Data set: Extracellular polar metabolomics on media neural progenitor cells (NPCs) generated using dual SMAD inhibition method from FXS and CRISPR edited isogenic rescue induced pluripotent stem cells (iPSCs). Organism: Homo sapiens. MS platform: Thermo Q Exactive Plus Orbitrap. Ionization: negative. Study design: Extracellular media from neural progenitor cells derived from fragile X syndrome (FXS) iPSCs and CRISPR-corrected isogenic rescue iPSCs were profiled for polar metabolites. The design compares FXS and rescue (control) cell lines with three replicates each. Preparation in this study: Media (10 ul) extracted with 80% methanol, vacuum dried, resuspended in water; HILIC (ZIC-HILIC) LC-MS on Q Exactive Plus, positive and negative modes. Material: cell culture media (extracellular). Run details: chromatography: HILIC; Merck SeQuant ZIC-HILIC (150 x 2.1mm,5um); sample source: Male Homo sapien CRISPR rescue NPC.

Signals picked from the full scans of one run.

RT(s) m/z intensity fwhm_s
817 109.003 7.1e4 10
817 167.057 7.0e4 54
817 149.054 7.0e4 10
817 176.082 6.9e4 33
817 207.088 6.4e4 6
817 95.060 6.3e4 49
817 190.061 6.2e4 7
817 192.077 6.1e4 9
819 134.972 6.4e4 85
821 135.970 6.2e4 51
824 94.982 1.2e5 9
824 238.987 7.7e4 13
824 75.993 7.6e4 59
824 158.071 7.3e4 10
824 118.021 7.2e4 61
824 164.071 6.9e4 116
824 189.041 6.4e4 9
825 293.891 2.6e5 130
829 133.050 5.4e5 78
829 294.888 1.7e5 130
829 98.035 1.1e5 33
829 152.970 8.9e4 145
829 137.046 7.5e4 27
829 132.983 7.4e4 84
829 91.039 7.2e4 156
829 371.869 7.1e4 97
829 94.040 6.9e4 23
830 110.043 1.1e5 56
830 132.019 1.1e5 48
830 326.188 7.7e4 176
830 104.024 7.6e4 33
830 153.030 7.0e4 71
830 153.066 6.2e4 64
830 150.055 6.0e4 17
833 370.869 2.6e5 111
833 172.965 1.0e5 19
833 140.964 6.9e4 88
833 115.050 6.5e4 13
833 109.941 6.0e4 22
833 209.009 6.0e4 42
834 311.902 1.9e5 124
834 312.899 1.4e5 106
834 94.982 1.3e5 14
834 172.950 1.1e5 27
834 110.975 9.4e4 176
834 109.003 6.3e4 9
836 194.939 1.8e5 135
836 94.983 1.0e5 10
837 94.992 7.0e5 22
837 94.976 1.3e5 7
837 180.957 8.1e4 127
837 134.041 7.0e4 17
839 74.992 4.1e5 7
840 212.937 7.8e4 82
843 172.950 1.2e5 22
847 185.046 7.8e4 4
847 170.081 7.1e4 94
847 177.041 6.4e4 9
849 210.931 1.8e5 163
849 288.909 1.2e5 131
849 148.961 8.9e4 133
850 265.148 1.4e5 172
850 162.959 6.4e4 14
852 312.172 7.9e4 170
853 286.912 2.3e5 139
853 172.950 1.1e5 27
856 94.982 1.6e5 17
856 131.044 6.4e4 48
858 151.061 6.5e4 7
858 364.890 6.0e4 119
860 208.934 4.3e5 161
862 311.169 3.8e5 174
862 297.153 1.5e5 171
862 172.964 9.3e4 7
862 204.088 6.6e4 12
862 184.937 6.3e4 51
863 76.990 8.9e4 43
865 172.950 1.0e5 22
866 94.976 1.2e5 6
866 97.003 5.9e4 6
868 74.992 4.1e5 26
869 172.951 1.2e5 10
869 172.964 8.9e4 14
869 96.959 6.5e4 19
869 180.066 6.2e4 38
869 94.971 6.0e4 6
872 134.041 7.0e4 6
874 94.976 1.3e5 7
875 252.930 6.6e4 128
876 172.965 8.5e4 13
878 203.093 8.4e4 33
878 142.040 8.3e4 26
878 163.039 6.0e4 7
879 146.054 9.8e4 19
879 135.066 9.3e4 48
879 165.077 8.7e4 35
879 104.024 7.1e4 10
879 167.057 6.7e4 52
879 137.071 6.6e4 45
879 97.003 6.0e4 10
879 117.045 6.0e4 14
881 147.030 1.2e5 17
881 172.949 9.2e4 61
881 153.030 9.0e4 54
881 217.073 7.7e4 20
882 172.951 8.1e4 7
882 155.035 7.2e4 16
882 150.055 6.5e4 58
885 176.082 6.9e4 20
887 91.029 8.1e5 33
887 133.051 4.9e5 41
887 74.992 4.3e5 29
887 89.013 1.2e5 30
887 137.046 1.0e5 25
887 190.062 8.3e4 12
887 172.051 8.1e4 16
887 211.073 7.8e4 30
887 167.045 7.0e4 36
887 152.034 6.4e4 95
892 153.066 6.2e4 22
894 133.050 4.7e5 16
894 172.951 9.5e4 23
894 102.027 6.3e4 32
894 196.909 5.9e4 32
897 164.071 5.9e4 22
898 213.078 8.1e4 29
900 140.045 1.2e5 43
900 185.046 8.5e4 61
901 325.185 3.6e5 175
901 123.901 1.4e5 85
901 76.003 1.0e5 17
901 98.035 9.7e4 49
901 100.003 7.8e4 91
901 165.041 7.4e4 69
901 115.014 6.4e4 7
901 135.011 6.3e4 110
901 104.024 6.3e4 7
902 109.941 6.1e4 10
905 133.051 5.1e5 9
905 94.003 1.8e5 23
905 156.056 1.1e5 27
905 89.013 1.1e5 38
905 172.051 9.9e4 25
905 79.029 8.9e4 22
905 218.068 8.1e4 26
905 155.035 7.6e4 14
905 149.054 6.9e4 14
905 84.019 6.8e4 22
905 141.029 6.8e4 26
905 188.093 6.8e4 22
905 170.046 6.8e4 32
905 164.065 6.5e4 10
905 152.071 6.2e4 22
907 180.077 7.0e4 26
907 126.030 6.9e4 27
908 191.093 9.6e4 59
908 75.993 7.1e4 135
910 135.944 6.4e5 159
910 133.050 5.5e5 16
910 137.046 9.8e4 22
910 177.041 8.7e4 45
910 176.082 8.3e4 25
910 76.990 8.3e4 81
910 115.029 8.0e4 9
910 215.093 6.5e4 26
910 93.045 6.4e4 29
910 137.071 6.2e4 32
910 117.045 6.0e4 6
911 199.073 8.1e4 27
911 172.965 8.0e4 9
911 107.933 6.9e4 62
913 102.027 6.7e4 6
918 172.965 6.2e4 9
920 105.935 1.4e5 93
921 74.992 4.1e5 52
921 94.977 8.2e4 7
923 137.939 2.8e5 155
923 137.046 7.9e4 13
924 133.050 5.9e5 30
924 142.040 1.2e5 10
924 217.073 1.1e5 6
924 162.030 9.8e4 68
924 135.067 9.7e4 9
924 190.062 9.6e4 33
924 176.082 9.2e4 13
924 185.046 8.8e4 13
924 199.073 8.5e4 12
924 144.019 7.6e4 7
924 212.057 7.5e4 7
924 215.093 7.2e4 6
924 189.041 7.1e4 7
924 218.068 7.0e4 9
924 109.941 6.9e4 64
924 153.066 6.4e4 49
924 165.041 6.3e4 14
924 182.056 6.2e4 10
924 220.084 6.1e4 7
924 181.050 6.0e4 162
924 150.055 5.9e4 20
924 544.847 1.8e5 110
